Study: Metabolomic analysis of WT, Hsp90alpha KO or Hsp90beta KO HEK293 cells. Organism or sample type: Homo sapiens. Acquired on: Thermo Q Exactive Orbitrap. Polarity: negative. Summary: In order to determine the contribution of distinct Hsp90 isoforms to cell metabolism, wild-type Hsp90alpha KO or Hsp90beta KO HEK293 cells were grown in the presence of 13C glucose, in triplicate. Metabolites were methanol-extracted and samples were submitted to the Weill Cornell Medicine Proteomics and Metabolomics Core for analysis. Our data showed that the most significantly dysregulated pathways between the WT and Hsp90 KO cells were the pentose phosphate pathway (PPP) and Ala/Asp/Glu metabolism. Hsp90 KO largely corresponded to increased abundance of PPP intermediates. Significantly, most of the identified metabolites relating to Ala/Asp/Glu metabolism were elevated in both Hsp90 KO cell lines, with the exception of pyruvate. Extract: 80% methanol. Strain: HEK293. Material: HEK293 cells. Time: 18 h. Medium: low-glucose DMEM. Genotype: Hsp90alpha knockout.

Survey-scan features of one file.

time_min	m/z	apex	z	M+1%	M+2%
12.66	169.025	5.5e4	-	-	-
12.66	231.006	5.0e4	-	-	-
12.66	261.029	4.6e4	-	-	-
12.69	454.976	7.9e4	-	-	-
12.69	172.025	6.9e4	-	-	-
12.69	308.058	4.6e4	-	-	-
12.71	408.108	2.1e5	-	-	-
12.71	176.929	1.4e5	-	-	-
12.71	154.087	1.1e5	-	-	-
12.71	221.067	1.1e5	-	-	-
12.71	428.856	5.5e4	-	-	-
12.71	269.978	4.2e4	-	-	-
12.73	610.805	2.9e5	-	-	-
12.73	178.884	1.0e5	-	-	-
12.73	624.807	5.3e4	-	-	-
12.73	182.046	5.2e4	-	-	-
12.73	154.026	4.3e4	-	-	-
12.73	159.965	4.2e4	-	-	-
12.73	178.015	3.8e4	-	-	-
12.73	178.977	3.5e4	-	-	-
12.75	513.823	9.2e4	-	-	-
12.75	264.039	6.1e4	-	-	-
12.75	208.036	5.4e4	-	-	-
12.75	194.966	5.3e4	-	-	-
12.75	588.860	5.1e4	-	-	-
12.75	198.893	4.6e4	-	-	-
12.75	573.968	4.2e4	-	-	-
12.75	308.072	3.9e4	-	-	-
12.77	193.953	1.4e5	-	-	-
12.77	94.972	1.1e5	-	-	-
12.77	152.035	1.0e5	-	-	-
12.77	144.992	7.8e4	-	-	-
12.77	804.803	7.6e4	-	-	-
12.77	292.868	5.7e4	-	-	-
12.77	415.846	5.5e4	-	-	-
12.77	215.033	5.2e4	-	-	-
12.77	436.827	5.0e4	-	-	-
12.77	902.783	4.8e4	-	-	-
12.77	244.985	3.6e4	-	-	-
12.79	339.036	1.4e5	-	-	-
12.79	293.046	1.3e5	-	-	-
12.79	532.841	1.2e5	-	-	-
12.79	392.026	7.4e4	-	-	-
12.79	296.895	5.8e4	-	-	-
12.79	113.061	4.8e4	-	-	-
12.79	262.093	3.9e4	-	-	-
12.79	338.067	3.8e4	-	-	-
12.79	132.049	3.7e4	-	-	-
12.79	525.941	3.6e4	-	-	-
12.81	510.859	4.2e5	-	-	-
12.81	242.991	4.1e5	-	-	-
12.81	74.025	3.1e5	-	-	-
12.81	291.040	1.1e5	-	-	-
12.81	294.050	9.4e4	-	-	-
12.81	103.004	9.1e4	-	-	-
12.81	389.017	9.1e4	-	-	-
12.81	534.804	9.0e4	-	-	-
12.81	434.864	7.6e4	-	-	-
12.81	244.998	6.1e4	-	-	-
12.81	95.976	6.1e4	-	-	-
12.81	163.025	6.0e4	-	-	-
12.81	294.872	5.6e4	-	-	-
12.81	166.018	4.8e4	-	-	-
12.81	127.077	4.4e4	-	-	-
12.81	172.062	4.1e4	-	-	-
12.81	157.014	4.1e4	-	-	-
12.81	192.042	3.2e4	-	-	-
12.83	197.895	1.6e5	-	-	-
12.83	706.822	1.1e5	-	-	-
12.83	292.043	8.3e4	-	-	-
12.83	394.033	6.7e4	-	-	-
12.83	390.020	4.9e4	-	-	-
12.83	128.030	4.8e4	-	-	-
12.83	128.072	4.7e4	-	-	-
12.83	199.098	4.7e4	-	-	-
12.83	163.015	4.4e4	-	-	-
12.83	116.972	4.0e4	-	-	-
12.85	99.009	2.1e5	-	-	-
12.85	630.823	7.3e4	-	-	-
12.85	241.217	7.3e4	-	-	-
12.85	140.994	4.7e4	-	-	-
12.85	155.035	4.5e4	-	-	-
12.85	149.027	4.1e4	-	-	-
12.85	134.895	3.3e4	-	-	-
12.85	575.311	3.1e4	-	-	-
12.87	136.024	3.8e5	-	-	-
12.87	155.002	3.3e5	-	-	-
12.87	608.839	2.3e5	-	-	-
12.87	387.010	2.2e5	-	-	-
12.87	391.021	1.5e5	-	-	-
12.87	169.062	7.0e4	-	-	-
12.87	159.103	6.4e4	-	-	-
12.87	131.046	5.3e4	-	-	-
12.87	254.913	4.7e4	-	-	-
12.87	194.988	3.5e4	-	-	-
12.89	289.033	4.2e5	1	13	-
12.89	130.061	9.5e4	-	-	-
12.89	296.057	8.3e4	-	-	-
12.89	414.886	6.0e4	-	-	-
12.89	80.975	5.7e4	-	-	-
12.89	88.012	5.1e4	-	-	-
12.89	424.076	5.0e4	-	-	-
12.89	195.020	4.9e4	-	-	-
12.89	316.909	3.6e4	-	-	-
12.89	162.982	3.4e4	-	-	-
12.89	220.887	3.3e4	-	-	-
12.92	401.015	1.1e5	-	-	-
12.92	133.052	1.1e5	-	-	-
12.92	188.056	9.5e4	-	-	-
12.92	180.041	8.5e4	-	-	-
12.92	183.005	6.8e4	-	-	-
12.92	169.051	6.2e4	-	-	-
12.92	134.025	5.7e4	-	-	-
12.92	414.858	4.9e4	-	-	-
12.92	218.103	4.8e4	-	-	-
12.92	91.030	4.7e4	-	-	-
12.92	425.080	4.5e4	-	-	-
12.92	162.056	4.4e4	-	-	-
12.92	336.887	3.9e4	-	-	-
12.94	117.010	1.8e5	-	-	-
12.94	313.115	7.8e4	-	-	-
12.94	280.983	5.4e4	-	-	-
12.94	411.092	5.2e4	-	-	-
12.94	126.936	4.6e4	-	-	-
12.94	153.056	4.4e4	-	-	-
12.94	128.045	4.2e4	-	-	-
12.94	211.061	4.1e4	-	-	-
12.94	100.040	3.8e4	-	-	-
12.94	310.211	3.7e4	-	-	-
12.96	386.016	2.5e5	-	-	-
12.96	485.999	1.7e5	-	-	-
12.96	510.072	1.5e5	-	-	-
12.96	575.912	1.0e5	-	-	-
12.96	597.893	6.9e4	-	-	-
12.96	155.010	6.5e4	-	-	-
12.96	152.996	5.4e4	-	-	-
12.96	578.960	5.1e4	-	-	-
12.96	608.051	4.7e4	-	-	-
12.96	73.509	4.5e4	-	-	-
12.96	211.134	3.3e4	-	-	-
12.98	284.989	2.4e5	-	-	-
12.98	137.036	2.3e5	-	-	-
12.98	294.083	1.7e5	-	-	-
12.98	477.932	1.4e5	-	-	-
12.98	369.010	1.4e5	-	-	-
12.98	504.053	1.2e5	-	-	-
12.98	483.992	9.9e4	-	-	-
12.98	338.989	9.8e4	-	-	-
12.98	190.063	9.6e4	-	-	-
12.98	382.965	7.9e4	-	-	-
12.98	303.960	6.2e4	-	-	-
12.98	154.928	5.4e4	-	-	-
12.98	673.894	5.1e4	-	-	-
12.98	101.036	4.1e4	-	-	-
12.98	234.001	3.8e4	-	-	-
12.98	244.985	3.2e4	-	-	-
13.00	300.103	2.1e5	-	-	-
13.00	401.937	1.5e5	-	-	-
13.00	133.023	1.2e5	-	-	-
13.00	499.914	1.2e5	-	-	-
13.00	241.012	1.0e5	-	-	-
13.00	154.062	7.1e4	-	-	-
13.00	372.020	5.2e4	-	-	-
13.02	127.051	8.8e4	-	-	-
13.02	275.022	6.4e4	-	-	-
13.02	213.150	4.7e4	-	-	-
13.02	398.080	4.3e4	-	-	-
13.02	206.057	4.2e4	-	-	-
13.02	85.004	3.4e4	-	-	-
13.04	252.973	1.5e5	-	-	-
13.04	351.104	6.3e4	-	-	-
13.04	357.125	5.8e4	-	-	-
13.04	364.944	4.7e4	-	-	-
13.04	140.072	4.3e4	-	-	-
13.04	198.959	3.7e4	-	-	-
13.04	132.049	3.1e4	-	-	-
13.06	266.968	2.3e5	-	-	-
13.06	96.009	8.8e4	-	-	-
13.06	417.020	7.2e4	-	-	-
13.06	350.950	6.7e4	-	-	-
13.06	128.018	5.7e4	-	-	-
13.06	457.157	5.3e4	-	-	-
13.06	141.092	4.6e4	-	-	-
13.06	119.039	4.4e4	-	-	-
13.08	130.061	1.0e5	-	-	-
13.08	269.978	7.9e4	-	-	-
13.08	143.046	5.7e4	-	-	-
13.08	307.151	5.4e4	-	-	-
13.08	134.895	4.6e4	-	-	-
13.10	172.001	2.9e5	-	-	-
13.10	92.975	2.7e5	-	-	-
13.10	122.025	2.1e5	-	-	-
13.10	132.974	1.3e5	-	-	-
13.10	151.061	1.3e5	-	-	-
13.10	133.055	1.2e5	-	-	-
13.10	133.006	1.0e5	-	-	-
13.10	799.933	5.0e4	-	-	-
13.10	91.031	4.8e4	-	-	-
13.10	218.103	4.7e4	-	-	-
13.12	71.014	3.2e5	-	-	-
